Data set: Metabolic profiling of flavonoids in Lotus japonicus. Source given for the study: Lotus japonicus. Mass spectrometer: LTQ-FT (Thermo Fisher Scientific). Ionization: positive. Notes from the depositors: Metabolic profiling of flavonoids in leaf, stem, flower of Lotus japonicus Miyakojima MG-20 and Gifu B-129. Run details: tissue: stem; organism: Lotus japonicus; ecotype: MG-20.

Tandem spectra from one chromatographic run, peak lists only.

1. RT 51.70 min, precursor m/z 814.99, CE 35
              Ion m/z    relative abundance
               242.21                    78
               244.12                    77
               341.96                    68
               343.94                   192
               345.19                    54
               346.03                   100
               437.95                  1000
               439.11                   180
               439.96                   938
               440.91                    95
               441.94                   185
               455.90                    30
               457.47                   134
               531.91                   114
               533.94                   174
               535.89                    62
               617.11                    65
               619.09                    42

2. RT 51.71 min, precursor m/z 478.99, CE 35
              Ion m/z    relative abundance
               437.97                  1000
               439.06                   137
               455.67                    84

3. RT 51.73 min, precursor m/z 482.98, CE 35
              Ion m/z    relative abundance
               440.11                  1000
               441.06                   164
               441.96                   617
               442.90                    89
               457.51                    83
               458.60                    22
               459.53                    56

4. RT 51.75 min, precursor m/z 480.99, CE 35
              Ion m/z    relative abundance
               438.02                   303
               438.99                   126
               439.98                  1000
               440.95                   163
               455.60                    30
               456.81                    38
               457.61                    85

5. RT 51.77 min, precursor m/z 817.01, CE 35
              Ion m/z    relative abundance
               242.08                    60
               244.20                    49
               343.98                    51
               345.98                   119
               347.91                    84
               438.02                   429
               439.21                   133
               439.98                  1000
               441.16                   232
               442.08                   380
               443.00                    41
               457.50                    62
               531.99                    68
               533.98                   166
               534.85                    34
               536.01                    87
               619.08                    64
               621.10                    33

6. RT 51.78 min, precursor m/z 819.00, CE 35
              Ion m/z    relative abundance
               242.08                    55
               344.02                    74
               346.16                   205
               348.10                   204
               437.93                   212
               439.91                  1000
               441.14                   354
               441.97                   954
               443.04                   139
               443.96                   110
               457.53                    67
               459.66                    64
               533.93                   103
               534.85                    64
               535.96                   166
               537.15                    38
               619.09                    84
               621.15                    76

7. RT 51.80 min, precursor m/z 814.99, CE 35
              Ion m/z    relative abundance
               242.16                    81
               244.19                    37
               341.95                    27
               343.96                   164
               345.97                   168
               348.03                    26
               437.92                   884
               438.96                   174
               439.98                  1000
               440.97                    99
               441.95                   166
               455.45                    48
               457.47                    43
               531.90                   114
               532.91                    35
               533.94                   187
               617.52                    43
               619.17                    54

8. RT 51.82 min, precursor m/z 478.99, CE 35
              Ion m/z    relative abundance
               437.99                  1000
               439.07                   173
               454.98                    29
               455.64                    72

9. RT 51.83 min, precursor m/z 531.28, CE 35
              Ion m/z    relative abundance
               233.20                   238
               234.27                    29
               295.13                    56
               297.11                  1000
               298.10                   135
               314.68                    71

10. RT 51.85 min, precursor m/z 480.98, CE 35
              Ion m/z    relative abundance
               437.94                   107
               438.97                   142
               439.92                  1000
               440.97                   159
               457.49                   105
               458.50                    22

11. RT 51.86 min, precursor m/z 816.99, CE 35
              Ion m/z    relative abundance
               242.06                    54
               244.25                    43
               344.00                    51
               346.01                   113
               348.07                    66
               437.92                   337
               439.02                    85
               439.97                  1000
               440.98                   144
               441.97                   411
               443.07                    60
               457.61                   118
               459.43                    51
               532.06                    63
               533.29                    41
               534.01                   161
               535.90                    82
               619.05                    56

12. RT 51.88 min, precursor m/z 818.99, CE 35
              Ion m/z    relative abundance
               242.03                    62
               244.09                    44
               344.04                    50
               346.05                   147
               348.00                   103
               437.94                   195
               439.91                  1000
               441.03                   202
               441.98                   815
               443.06                   134
               444.10                   106
               457.46                    49
               459.50                    61
               533.89                   122
               535.01                    37
               535.98                   110
               619.09                    52
               621.11                    52

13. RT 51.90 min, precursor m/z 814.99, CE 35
              Ion m/z    relative abundance
               242.19                    59
               243.20                    42
               342.15                    70
               344.08                   151
               346.05                   196
               437.93                  1000
               439.01                   228
               439.99                   989
               440.98                   193
               441.93                   246
               457.02                    39
               531.88                   103
               534.09                   115
               536.26                    43
               617.09                    87
               618.14                    40
               619.13                   110
               621.06                    48

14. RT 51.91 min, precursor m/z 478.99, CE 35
              Ion m/z    relative abundance
               437.97                  1000
               439.09                   145
               454.81                    22
               455.57                    90

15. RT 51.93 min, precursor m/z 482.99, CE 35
              Ion m/z    relative abundance
               439.99                  1000
               440.96                   304
               441.91                   935
               442.93                   147
               457.70                    82
               458.91                    41
               459.64                    66

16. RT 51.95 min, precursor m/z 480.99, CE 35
              Ion m/z    relative abundance
               438.03                    40
               439.17                   214
               439.99                  1000
               441.08                   162
               457.11                    32
               457.78                   100

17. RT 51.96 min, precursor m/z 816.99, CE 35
              Ion m/z    relative abundance
               242.08                    68
               244.08                    37
               344.02                   114
               346.03                   152
               347.97                    46
               438.04                   472
               439.08                    99
               440.02                  1000
               441.01                   169
               441.98                   319
               443.06                    31
               456.76                    25
               457.64                    48
               531.92                    64
               533.96                   140
               534.95                    27
               535.99                    54
               619.04                    70

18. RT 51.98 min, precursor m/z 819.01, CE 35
              Ion m/z    relative abundance
               242.07                    58
               244.13                    41
               344.03                    63
               346.01                   154
               347.98                   106
               438.02                   181
               439.98                  1000
               441.15                   261
               441.96                   741
               443.07                   124
               443.99                   104
               457.54                    50
               459.47                    43
               533.98                   108
               534.95                    33
               535.99                   114
               619.11                    46
               621.10                    45

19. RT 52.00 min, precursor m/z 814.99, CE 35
              Ion m/z    relative abundance
               242.16                    75
               288.68                    55
               326.10                    51
               342.94                    43
               344.08                   113
               345.97                   123
               347.10                    39
               397.91                    52
               437.99                   791
               439.99                  1000
               441.03                   117
               441.95                   111
               532.38                    89
               533.99                   137
               534.97                    62
               536.04                    83
               617.00                    94
               720.85                    60

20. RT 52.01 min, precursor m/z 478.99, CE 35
              Ion m/z    relative abundance
               437.92                  1000
               438.99                   168
               455.56                    97

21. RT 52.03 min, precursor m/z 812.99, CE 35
              Ion m/z    relative abundance
               242.17                    73
               343.97                   128
               346.02                    61
               438.00                  1000
               438.99                   113
               439.98                   506
               455.58                    59
               531.98                   135
               617.08                    78
               619.09                    61
               680.70                   318
               723.51                    80
               736.68                   260
               737.32                   476
               738.04                   266
               788.77                   161
               789.53                    71
               803.09                   209

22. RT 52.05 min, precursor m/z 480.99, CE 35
              Ion m/z    relative abundance
               438.40                  1000
               439.46                   304
               440.23                   763
               455.54                   124
               457.35                   146

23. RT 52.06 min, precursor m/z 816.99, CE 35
              Ion m/z    relative abundance
               242.15                    86
               244.06                    64
               343.99                   150
               345.98                   166
               347.08                    34
               348.01                    68
               437.94                   405
               439.14                   182
               439.95                  1000
               441.01                   258
               441.95                   476
               442.96                    49
               457.44                    40
               531.97                    63
               533.92                   154
               534.98                    38
               535.98                    93
               619.04                    54

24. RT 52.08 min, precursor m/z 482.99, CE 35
              Ion m/z    relative abundance
               439.93                   244
               440.95                   338
               441.93                  1000
               443.07                   143
               457.55                    31
               458.72                    54
               459.59                   100

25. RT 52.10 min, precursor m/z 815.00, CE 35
              Ion m/z    relative abundance
               242.09                    82
               244.21                    42
               342.10                    40
               343.94                   181
               345.90                   159
               437.97                  1000
               439.24                   213
               439.98                   983
               440.99                    97
               442.00                   203
               459.19                    31
               531.97                   176
               534.04                   184
               535.98                    51
               617.06                    64
               618.15                    37
               619.04                    73
               722.72                    34

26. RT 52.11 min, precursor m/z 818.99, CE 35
              Ion m/z    relative abundance
               242.11                    58
               244.06                    46
               344.06                    39
               346.09                   153
               348.05                   160
               437.99                   181
               439.11                    73
               440.00                  1000
               441.04                   217
               441.97                   853
               442.99                   114
               443.95                   141
               457.66                    51
               533.89                   122
               534.99                    42
               535.95                   140
               619.10                    56
               621.12                    66

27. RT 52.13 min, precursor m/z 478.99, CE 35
              Ion m/z    relative abundance
               437.96                  1000
               438.92                   174
               455.01                    29
               455.66                    68

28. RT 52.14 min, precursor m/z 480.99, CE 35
              Ion m/z    relative abundance
               437.95                   110
               439.11                   164
               439.94                  1000
               440.95                   177
               456.88                    35
               457.61                    87

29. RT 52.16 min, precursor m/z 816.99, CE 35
              Ion m/z    relative abundance
               242.05                    58
               344.07                   112
               345.40                    67
               346.12                   206
               347.11                    46
               347.98                   100
               437.96                   359
               439.36                   269
               439.97                  1000
               440.98                   231
               441.92                   566
               443.05                    62
               443.80                    46
               457.29                    54
               532.21                    93
               534.10                   161
               535.94                    63
               619.08                    65

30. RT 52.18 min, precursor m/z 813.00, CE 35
              Ion m/z    relative abundance
               242.19                    72
               342.00                    36
               344.06                   135
               345.93                    74
               437.99                  1000
               439.01                   125
               440.10                   498
               455.51                    76
               531.93                   120
               534.09                    91
               617.06                    54
               680.62                   241
               681.48                    66
               723.36                    68
               737.13                   521
               738.06                    90
               788.99                   165
               802.75                   233
